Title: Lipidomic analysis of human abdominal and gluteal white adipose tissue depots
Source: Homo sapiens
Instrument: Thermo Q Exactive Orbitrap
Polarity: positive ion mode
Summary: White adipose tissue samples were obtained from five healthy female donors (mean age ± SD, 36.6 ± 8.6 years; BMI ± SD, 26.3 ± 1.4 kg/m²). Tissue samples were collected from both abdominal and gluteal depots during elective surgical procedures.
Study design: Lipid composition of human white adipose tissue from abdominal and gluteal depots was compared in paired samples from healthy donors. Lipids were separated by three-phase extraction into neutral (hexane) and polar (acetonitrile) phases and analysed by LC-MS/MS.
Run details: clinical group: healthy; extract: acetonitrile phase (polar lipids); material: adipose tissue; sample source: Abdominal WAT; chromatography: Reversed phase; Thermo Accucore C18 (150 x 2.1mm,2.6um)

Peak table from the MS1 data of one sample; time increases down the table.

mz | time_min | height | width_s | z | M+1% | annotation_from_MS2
316.2119 | 0.76 | 1.7e8 | 8 | - | - |
485.3592 | 0.76 | 3.7e7 | 8 | 1 | 28 | C26H49N2O6+
300.1990 | 0.76 | 3.2e7 | 8 | - | - |
272.1860 | 0.76 | 1.4e7 | 8 | - | - | C14H26NO4+
302.1964 | 0.76 | 1.1e7 | 8 | - | - |
360.2383 | 0.76 | 1.0e7 | 11 | - | - | C18H34NO6+
441.3329 | 0.76 | 9.9e6 | 8 | 1 | 28 | C24H45N2O5+
346.2225 | 0.76 | 9.7e6 | 8 | - | - | C17H32NO6+
557.3691 | 0.76 | 1.3e6 | 13 | - | - |
274.2013 | 0.76 | 1.1e6 | 8 | - | - |
330.2277 | 0.76 | 9.8e5 | 8 | - | - |
344.2278 | 0.76 | 7.9e5 | 8 | - | - |
388.2544 | 0.76 | 6.5e5 | 8 | - | - |
257.1628 | 0.80 | 3.7e8 | 8 | 1 | 15 |
273.1368 | 0.80 | 5.3e7 | 10 | 1 | 14 |
261.1311 | 0.80 | 3.9e6 | 13 | - | - |
418.3436 | 0.80 | 3.9e6 | 10 | - | - |
268.1911 | 0.80 | 2.8e6 | 10 | 1 | 15 | C15H26NO3+
305.1575 | 0.80 | 2.7e6 | 10 | - | - |
298.1894 | 0.80 | 2.6e6 | 10 | - | - |
283.1756 | 0.80 | 6.3e5 | 10 | - | - |
491.3366 | 0.85 | 1.8e8 | 10 | 1 | 30 |
507.3108 | 0.85 | 5.0e6 | 10 | 1 | 35 |
430.2444 | 0.85 | 1.6e6 | 11 | 1 | 30 | C21H36NO8+
257.1743 | 0.85 | 1.2e6 | 10 | - | - |
306.2070 | 0.85 | 7.3e5 | 13 | - | - | C18H28NO3+
251.1760 | 0.89 | 9.6e6 | 11 | 1 | 18 | Lidocaine-N-Oxide, C14H22N2O2 [M+H]+
393.2520 | 0.89 | 3.6e6 | 11 | 1 | 19 |
273.1676 | 0.89 | 3.4e6 | 11 | - | - |
285.1678 | 0.89 | 2.7e6 | 8 | - | - |
251.1857 | 0.89 | 1.9e6 | 16 | - | - |
713.4231 | 0.89 | 1.9e6 | 13 | 1 | 52 |
292.2640 | 0.89 | 1.4e6 | 8 | - | - | C19H34NO+
262.2189 | 0.89 | 1.2e6 | 8 | - | - |
357.2151 | 0.89 | 1.1e6 | 13 | 2 | 46 |
331.2096 | 0.89 | 1.1e6 | 16 | - | - |
309.2277 | 0.89 | 8.9e5 | 8 | - | - | C15H33O6+
278.1522 | 0.94 | 1.8e6 | 11 | - | - |
299.1107 | 0.94 | 1.8e6 | 16 | - | - |
277.1287 | 0.94 | 7.6e5 | 16 | - | - | C12H21O7+
261.1104 | 0.98 | 1.3e6 | 11 | - | - |
262.2382 | 1.02 | 5.7e6 | 8 | 1 | 15 |
469.2555 | 1.02 | 2.9e6 | 11 | - | - | C23H37N2O8+
462.3586 | 1.02 | 2.2e6 | 8 | - | - | C28H48NO4+
498.8047 | 1.02 | 2.1e6 | 27 | 2 | 53 |
342.3008 | 1.02 | 1.8e6 | 11 | - | - | C20H40NO3+
419.7756 | 1.02 | 1.2e6 | 22 | 2 | 48 |
514.3132 | 1.02 | 1.2e6 | 13 | - | - |
421.3179 | 1.07 | 6.0e6 | 8 | - | - |
441.7886 | 1.07 | 4.5e6 | 27 | 2 | 51 |
394.2901 | 1.07 | 4.2e6 | 8 | - | - |
327.0084 | 1.07 | 2.3e6 | 8 | - | - |
329.0055 | 1.07 | 2.2e6 | 8 | - | - |
434.7809 | 1.07 | 9.8e5 | 24 | 2 | 50 |
318.1916 | 1.07 | 9.1e5 | 8 | - | - |
882.5694 | 1.07 | 7.5e5 | 24 | 1 | 50 |
255.1959 | 1.07 | 6.1e5 | 16 | - | - |
460.2699 | 1.11 | 7.5e7 | 8 | 1 | 28 |
415.2122 | 1.11 | 5.8e7 | 8 | 1 | 26 |
432.2388 | 1.11 | 4.1e7 | 8 | 1 | 26 |
454.2920 | 1.11 | 2.7e7 | 11 | 1 | 26 | C23H40N3O6+
274.2744 | 1.11 | 2.5e7 | 11 | 1 | 17 |
459.2475 | 1.11 | 1.1e7 | 8 | 1 | 31 |
482.3233 | 1.11 | 9.8e6 | 11 | 1 | 28 |
475.2212 | 1.11 | 6.7e6 | 8 | 1 | 25 |
381.2026 | 1.11 | 6.3e6 | 11 | 1 | 20 |
437.1941 | 1.11 | 5.1e6 | 8 | 1 | 27 |
325.1398 | 1.11 | 5.0e6 | 11 | 1 | 13 |
453.1682 | 1.11 | 4.1e6 | 8 | 1 | 25 |
384.7727 | 1.11 | 4.1e6 | 30 | 2 | 46 |
446.2545 | 1.11 | 3.8e6 | 8 | - | - | C25H36NO6+
286.1441 | 1.11 | 3.2e6 | 11 | 1 | 19 | Piperine, C17H19NO3 [M+H]+
437.2653 | 1.11 | 2.9e6 | 8 | - | - |
281.1387 | 1.11 | 2.0e6 | 8 | - | - | C15H21O5+
322.2380 | 1.11 | 1.7e6 | 11 | 1 | 20 |
362.7594 | 1.11 | 1.3e6 | 27 | 2 | 43 |
441.2081 | 1.11 | 1.3e6 | 8 | - | - |
485.2703 | 1.11 | 1.3e6 | 8 | - | - |
772.5425 | 1.11 | 9.8e5 | 14 | 1 | 37 |
425.7755 | 1.11 | 7.3e5 | 19 | 2 | 77 |
850.5431 | 1.11 | 7.2e5 | 16 | 1 | 52 |
356.3163 | 1.11 | 6.3e5 | 11 | - | - |
486.2663 | 1.16 | 4.9e6 | 8 | 1 | 34 |
567.3647 | 1.16 | 2.5e6 | 14 | - | - |
458.2349 | 1.16 | 1.5e6 | 8 | - | - |
728.5166 | 1.16 | 8.5e5 | 19 | 1 | 52 |
312.1597 | 1.20 | 1.2e6 | 8 | 1 | 21 |
684.4904 | 1.20 | 1.1e6 | 22 | 1 | 39 |
269.2115 | 1.20 | 7.2e5 | 24 | 1 | 18 |
425.3171 | 1.25 | 2.1e8 | 8 | 1 | 30 | C27H41N2O2+
272.2588 | 1.25 | 3.7e6 | 16 | 1 | 16 | C16H34NO2+
640.4640 | 1.25 | 1.5e6 | 19 | 1 | 34 |
290.2694 | 1.29 | 3.3e6 | 16 | 1 | 19 | C16H36NO3+
552.4116 | 1.29 | 1.8e6 | 22 | 1 | 33 |
596.4378 | 1.29 | 1.8e6 | 22 | 1 | 32 |
425.3474 | 1.29 | 1.3e6 | 11 | - | - |
307.2483 | 1.29 | 1.2e6 | 11 | - | - | C16H35O5+
447.2986 | 1.29 | 6.8e5 | 11 | - | - |
508.3855 | 1.34 | 1.4e6 | 30 | 1 | 30 |
392.3531 | 1.34 | 1.3e6 | 14 | 1 | 28 |
